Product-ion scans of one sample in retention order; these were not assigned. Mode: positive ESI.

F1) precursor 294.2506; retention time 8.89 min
peakList = [(62.0824,19.5),(95.0844,15.1),(99.0791,15.1),(109.0302,15.1),(109.1022,34.5),(111.0763,16.4),(111.1175,37.2),(112.1213,14.8),(123.1148,47.0),(139.1465,20.5),(149.1293,28.5),(149.9777,17.4),(151.1108,15.1),(152.0591,15.1),(158.9623,30.5),(160.1340,100.0),(161.1364,24.5),(165.0532,15.1),(191.0542,19.1),(201.0184,16.1),(219.0917,16.1),(226.9500,19.8),(246.8886,20.5),(247.1764,15.4),(253.1510,25.2),(256.1524,15.8),(257.2512,15.8),(275.2049,17.4)]

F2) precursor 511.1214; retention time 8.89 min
peakList = [(145.0610,6.8),(148.1261,8.1),(154.0535,6.7),(213.1156,29.6),(215.1111,19.9),(222.0780,9.3),(224.0926,16.1),(224.1999,7.7),(249.0898,100.0),(250.0923,10.1),(251.0873,64.0),(252.0850,9.5),(253.0891,10.1),(256.3181,6.9),(285.0614,7.9),(293.0639,7.3),(372.2591,9.9),(390.2172,6.9),(407.0248,8.4),(482.0954,9.2),(483.1049,10.1),(484.0896,25.5),(486.0907,30.9),(488.0835,8.4),(489.4370,7.2),(508.5823,17.1),(509.1057,14.3),(509.3339,8.9)]

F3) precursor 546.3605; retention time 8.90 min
peakList = [(107.0834,36.0),(120.9831,36.0),(171.7943,34.6),(184.8929,36.8),(205.0942,42.7),(209.1612,33.8),(213.1842,34.6),(232.0848,39.7),(232.9102,33.1),(243.0571,34.6),(245.7735,35.3),(254.9434,31.6),(272.1593,32.4),(273.1688,47.1),(290.1772,64.0),(291.1794,43.4),(323.1980,35.3),(345.2556,33.1),(369.2603,44.1),(370.3243,37.5),(384.2407,44.1),(403.1845,56.6),(404.2388,100.0),(405.2400,41.9),(419.2333,50.0),(421.1942,64.0),(469.2241,33.8),(488.4364,36.0)]

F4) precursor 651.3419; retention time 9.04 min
peakList = [(433.2387,4.4),(461.2359,10.1),(462.2365,5.2),(473.2358,6.2),(490.2325,4.7),(491.2346,4.0),(515.2366,5.5),(517.3492,3.8),(518.2614,4.4),(533.2499,4.9),(546.2594,5.1),(561.2838,71.4),(562.2891,29.7),(563.2917,3.8),(574.2863,3.7),(588.2655,4.8),(589.2791,100.0),(590.2804,37.2),(591.2916,33.7),(592.2981,8.0),(593.3061,4.5),(601.2771,13.4),(602.2810,8.4),(633.2920,3.9),(634.3118,5.5),(647.4491,6.4),(648.4489,7.9),(649.4466,10.5)]

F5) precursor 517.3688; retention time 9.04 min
peakList = [(91.0544,7.0),(135.0800,8.2),(143.0783,7.2),(171.1246,12.3),(203.0979,7.7),(204.0703,7.5),(205.0857,41.1),(206.0870,8.4),(217.0814,8.7),(225.1637,7.8),(245.1519,9.7),(285.1120,8.4),(333.2108,15.4),(353.2227,7.2),(369.1949,10.6),(371.2171,31.9),(372.2253,13.3),(373.2278,7.7),(387.1981,8.0),(388.1876,7.5),(389.2287,100.0),(390.2322,28.3),(390.7523,8.4),(393.1204,7.5),(416.7880,7.3),(477.2862,8.2),(501.3354,7.5),(515.2792,9.4)]

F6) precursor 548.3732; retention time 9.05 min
peakList = [(149.8584,28.1),(194.0702,38.7),(201.1653,31.2),(221.0633,37.5),(228.2713,31.2),(231.1278,31.2),(274.1693,49.4),(292.1882,100.0),(293.1951,29.4),(306.0937,40.6),(307.1092,30.6),(307.2461,28.1),(349.1795,39.4),(356.1801,31.2),(373.0489,30.6),(400.3790,36.2),(406.2503,88.7),(417.1619,28.8),(421.1981,63.8),(422.1889,45.0),(422.1957,35.6),(431.3082,30.0),(466.0868,28.1),(472.0352,35.6),(481.2582,37.5),(486.3603,28.8),(520.3355,37.5),(546.7026,35.6)]

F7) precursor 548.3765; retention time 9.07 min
peakList = [(46.9312,6.8),(109.0282,6.8),(131.0873,7.4),(136.0344,7.9),(138.0517,14.7),(139.9601,7.3),(220.0621,8.3),(223.2058,8.5),(237.2221,7.4),(243.1255,7.1),(253.8040,7.0),(274.1847,20.4),(277.2195,7.0),(279.1596,8.8),(288.9221,7.1),(292.1867,89.2),(293.1908,11.8),(330.0973,6.8),(373.2306,14.3),(387.1863,13.4),(406.2564,100.0),(407.2555,19.2),(419.1984,7.4),(421.1936,9.5),(422.2068,10.6),(497.5592,8.8),(504.3704,7.9),(520.3192,16.5)]

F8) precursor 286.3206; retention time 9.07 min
peakList = [(105.0685,6.0),(109.0947,7.0),(116.1034,6.0),(155.0409,7.0),(167.0435,6.5),(168.1411,6.0),(175.9514,5.7),(185.0636,8.1),(185.1476,5.9),(193.0291,7.5),(199.0874,8.7),(213.1669,6.7),(240.1308,6.2),(240.2634,6.8),(243.1100,7.5),(273.1191,7.3),(279.1947,6.8),(282.2560,7.2),(282.7812,6.4),(284.2929,100.0)]

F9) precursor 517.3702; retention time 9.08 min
peakList = [(123.1160,9.7),(130.0866,8.1),(135.0360,8.5),(159.0790,8.3),(195.1030,9.4),(205.0851,30.7),(206.0932,7.9),(215.1767,8.1),(247.1641,8.1),(259.1780,12.1),(261.1426,9.6),(291.1932,8.5),(325.2337,9.6),(345.2448,10.3),(347.2298,8.1),(353.1068,8.5),(358.1172,8.3),(371.2165,41.0),(372.2262,10.5),(383.2507,8.6),(387.2061,16.9),(389.2317,100.0),(391.2364,8.5),(485.2765,8.8),(500.3556,10.3),(514.3748,9.0),(515.3511,10.3),(517.3665,12.5)]

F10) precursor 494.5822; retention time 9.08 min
peakList = [(140.0661,76.1),(141.1565,50.0),(156.1382,48.9),(168.0637,43.2),(168.0869,48.9),(175.0523,47.7),(181.0969,55.7),(226.9516,79.5),(241.1589,53.4),(243.0976,51.1),(243.2807,45.5),(270.3076,43.2),(290.1989,47.7),(310.1056,50.0),(327.2253,45.5),(346.2514,44.3),(346.2810,48.9),(362.9240,50.0),(381.3040,100.0),(389.0742,47.7),(429.2275,46.6),(433.1951,47.7),(449.3365,51.1),(451.3385,56.8),(455.1255,44.3),(484.4044,52.3),(491.3457,44.3),(492.2594,44.3)]

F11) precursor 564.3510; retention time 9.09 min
peakList = [(91.0543,63.1),(116.0647,52.4),(164.1033,52.4),(174.1133,52.4),(177.0829,51.2),(183.0680,60.7),(203.1034,100.0),(205.0838,61.9),(220.1180,69.0),(224.0747,60.7),(243.0353,59.5),(262.1629,53.6),(315.2187,58.3),(323.2444,51.2),(325.2011,60.7),(330.8604,57.2),(332.1867,53.6),(371.2248,55.9),(420.1505,53.6),(430.9317,65.5),(449.2348,53.6),(463.1220,65.5),(476.0561,52.4),(533.3314,59.5),(556.5370,58.3),(561.3882,53.6),(562.3536,66.7),(562.4030,86.9)]

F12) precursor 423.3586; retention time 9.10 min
peakList = [(101.0017,59.7),(149.1358,54.0),(155.0110,50.6),(161.1364,100.0),(165.1247,62.1),(168.0996,51.7),(182.8957,51.7),(183.1138,71.3),(196.0770,54.0),(201.1595,49.4),(203.1772,48.3),(215.1472,57.5),(231.1881,56.3),(262.1371,59.7),(271.2046,54.0),(283.2362,62.1),(292.3113,44.8),(341.2069,44.8),(343.2873,44.8),(357.1382,62.1),(360.1838,50.6),(366.8280,51.7),(377.1073,46.0),(385.2674,48.3),(385.3221,58.6),(387.1330,46.0),(393.3450,48.3),(404.1908,50.6)]

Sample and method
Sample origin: Cyanobacteria
Instrument: maXis
Preparation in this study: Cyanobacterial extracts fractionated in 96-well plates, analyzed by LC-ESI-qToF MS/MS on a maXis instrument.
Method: LC-ESI-qToF MS/MS, maXis
Dataset: Cyanobacteria
